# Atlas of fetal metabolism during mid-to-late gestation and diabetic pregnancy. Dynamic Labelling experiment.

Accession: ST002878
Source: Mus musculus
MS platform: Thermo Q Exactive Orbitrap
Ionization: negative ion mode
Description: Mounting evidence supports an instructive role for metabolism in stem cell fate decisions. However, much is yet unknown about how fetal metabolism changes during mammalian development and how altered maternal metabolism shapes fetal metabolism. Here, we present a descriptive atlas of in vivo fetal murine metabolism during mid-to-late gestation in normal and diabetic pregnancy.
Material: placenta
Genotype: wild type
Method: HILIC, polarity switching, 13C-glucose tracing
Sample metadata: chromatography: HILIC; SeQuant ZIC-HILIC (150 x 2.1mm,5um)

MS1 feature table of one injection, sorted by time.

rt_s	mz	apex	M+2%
1379	272.8824	1.8e5	-
1379	195.9046	1.5e5	-
1379	241.2162	1.4e5	-
1379	291.1992	1.0e5	-
1379	297.2425	1.0e5	-
1379	232.9236	8.6e4	-
1379	299.2581	7.2e4	-
1379	94.9759	5.7e4	-
1379	199.0058	5.0e4	-
1379	192.9101	4.8e4	-
1379	166.0455	4.5e4	-
1379	118.0032	3.9e4	-
1379	196.9021	3.7e4	-
1379	155.9455	3.5e4	-
1379	198.0771	3.2e4	-
1379	186.0772	2.8e4	-
1379	135.0662	2.4e4	-
1379	137.0230	2.3e4	-
1379	540.8176	1.9e4	-
1379	153.0907	1.3e4	-
1382	269.2478	1.7e5	-
1382	134.9716	1.7e5	-
1382	109.9406	1.5e5	-
1382	194.9510	1.5e5	-
1382	220.1457	1.4e5	-
1382	207.1379	1.4e5	-
1382	381.2017	1.2e5	-
1382	139.9367	1.1e5	-
1382	176.9404	1.1e5	-
1382	77.9682	1.0e5	-
1382	79.9555	9.0e4	-
1382	96.9834	9.0e4	-
1382	260.1284	8.8e4	-
1382	253.1437	8.5e4	-
1382	78.9654	7.8e4	-
1382	232.9360	7.8e4	-
1382	173.9561	6.4e4	-
1382	111.9360	5.7e4	-
1382	168.0568	4.6e4	-
1382	167.0520	4.3e4	-
1382	110.9385	4.3e4	-
1382	126.9035	4.1e4	-
1382	377.1407	3.3e4	-
1382	141.9363	3.2e4	-
1382	151.0750	2.4e4	-
1382	162.8921	2.1e4	-
1382	76.9810	2.1e4	-
1382	198.9531	1.9e4	-
1382	110.0709	1.9e4	-
1382	160.8912	1.7e4	-
1382	208.0414	1.7e4	-
1382	181.0857	1.2e4	-
1385	331.2664	1.6e5	-
1385	226.1801	1.4e5	-
1385	114.9348	1.1e5	-
1385	133.0644	1.1e5	-
1385	186.1122	7.3e4	-
1385	116.9329	5.9e4	-
1385	236.1646	4.7e4	-
1385	308.9719	2.2e4	-
1385	223.1329	2.0e4	-
1385	216.9331	2.0e4	-
1385	288.0695	1.5e4	-
1388	235.1805	1.7e5	-
1388	134.9841	6.7e4	-
1388	254.2480	6.1e4	-
1388	200.9561	5.3e4	-
1388	108.0203	4.4e4	-
1388	300.9156	1.1e4	-
1388	231.0411	9.7e3	-
1392	275.0903	2.9e4	-
1392	167.1176	2.1e4	-
1392	412.8847	1.2e4	-
1392	221.1172	9.8e3	-
1395	183.0801	2.8e4	-
1395	332.8998	1.3e4	-
1395	280.9414	1.2e4	-
1395	406.8798	1.0e4	-
1395	97.0280	8.6e3	-
1399	438.8639	1.8e4	-
1399	478.8560	1.6e4	-
1399	191.0184	9.0e3	-
1399	168.0652	7.0e3	-
1402	224.0818	2.5e4	-
1402	735.8659	1.6e4	-
1402	613.2963	9.6e3	-
1402	135.0800	8.5e3	-
1402	190.9537	6.9e3	-
1405	931.6898	9.9e3	-
1409	897.7010	8.2e3	-
1409	907.8013	8.0e3	-
1409	532.9379	7.8e3	-
1409	111.0073	7.6e3	-
1412	133.9902	1.1e4	-
1412	158.8917	1.0e4	-
1412	152.0008	7.8e3	-
1416	166.0166	1.4e4	-
1416	215.0549	8.1e3	-
1419	215.0914	1.2e4	-
1422	946.6612	7.7e3	-
1426	88.0471	8.7e3	-
1430	180.0322	7.7e4	-
1430	405.0287	1.7e4	-
1430	94.9824	1.1e4	-
1430	246.8970	8.5e3	-
1433	152.0372	3.2e4	-
1433	306.9715	2.9e4	-
1433	254.1025	7.7e3	-
1433	184.0603	6.6e3	-
1437	403.0285	2.2e4	-
1440	266.1504	1.1e4	-
1440	116.0239	9.1e3	-
1443	330.9987	7.5e3	-
1447	198.0768	1.1e4	-
1447	119.0237	8.9e3	-
1447	96.0552	8.1e3	-
1450	159.1012	9.5e3	-
1450	666.7753	8.9e3	-
1450	309.1709	8.0e3	-
1450	158.0808	6.8e3	-
1454	124.0059	2.4e4	-
1454	461.1584	1.4e4	-
1454	227.1641	1.4e4	-
1454	382.2051	1.1e4	-
1454	111.0073	8.5e3	-
1454	122.0233	8.2e3	-
1457	178.9326	8.5e3	-
1457	241.1072	6.9e3	-
1461	223.1077	1.3e4	-
1461	668.7623	9.4e3	-
1461	327.1792	9.1e3	-
1461	234.1570	8.9e3	-
1461	141.0013	8.0e3	-
1464	108.0203	1.7e4	-
1467	193.0493	1.0e4	-
1471	279.2320	1.4e4	-
1471	227.0914	1.4e4	-
1471	330.1701	1.3e4	-
1471	172.1410	1.2e4	-
1471	211.1076	1.0e4	-
1471	197.1535	7.4e3	-
1474	144.0553	1.1e4	-
1474	342.1335	8.7e3	-
1474	567.7990	8.4e3	-
1474	316.1391	7.2e3	-
1478	210.1124	1.3e4	-
1478	149.0454	1.2e4	-
1478	146.0346	1.1e4	-
1478	237.0903	8.7e3	-
1478	254.1026	7.6e3	-
1481	185.0442	1.3e4	-
1481	907.8009	1.0e4	-
1481	227.1278	8.7e3	-
1481	158.0809	7.7e3	-
1481	315.0540	7.3e3	-
1485	167.0524	2.0e4	-
1485	213.1484	1.2e4	-
1485	155.0893	1.1e4	-
1485	183.1377	8.7e3	-
1488	194.1173	9.0e3	-
1488	100.0024	7.3e3	-
1491	113.0229	1.1e4	-
1491	646.7820	1.1e4	-
1491	281.1497	8.0e3	-
1495	562.7970	1.3e4	-
1495	241.0709	1.2e4	-
1495	243.0864	1.0e4	-
1495	225.0757	1.0e4	-
1495	404.8709	9.0e3	-
1495	275.0914	8.8e3	-
1495	218.0900	7.6e3	-
1498	261.1124	9.3e3	-
1498	746.7418	7.8e3	-
1498	154.0608	7.0e3	-
1502	375.8678	1.3e4	-
1502	325.1549	9.1e3	-
1502	253.0796	7.7e3	-
1502	227.9467	7.4e3	-
1502	201.1120	7.4e3	-
1508	109.9845	8.5e3	-
1508	135.0800	8.3e3	-
1508	139.0385	6.7e3	-
1512	262.1441	1.2e4	-
1512	139.0499	8.2e3	-
1515	932.6913	9.9e3	-
1515	886.2583	9.7e3	-
1515	172.0606	9.3e3	-
1519	116.0338	7.7e3	-
1522	132.9279	9.7e3	-
1522	484.8487	9.1e3	-
1522	221.1172	8.8e3	-
1522	382.2052	8.7e3	-
1522	197.0918	8.5e3	-
1522	197.1534	7.5e3	-
1526	169.0520	8.6e3	-
1526	231.0411	8.2e3	-
1529	620.7812	1.4e4	-
1529	158.0809	7.5e3	-
1533	293.8978	9.9e3	-
1533	109.0280	8.8e3	-
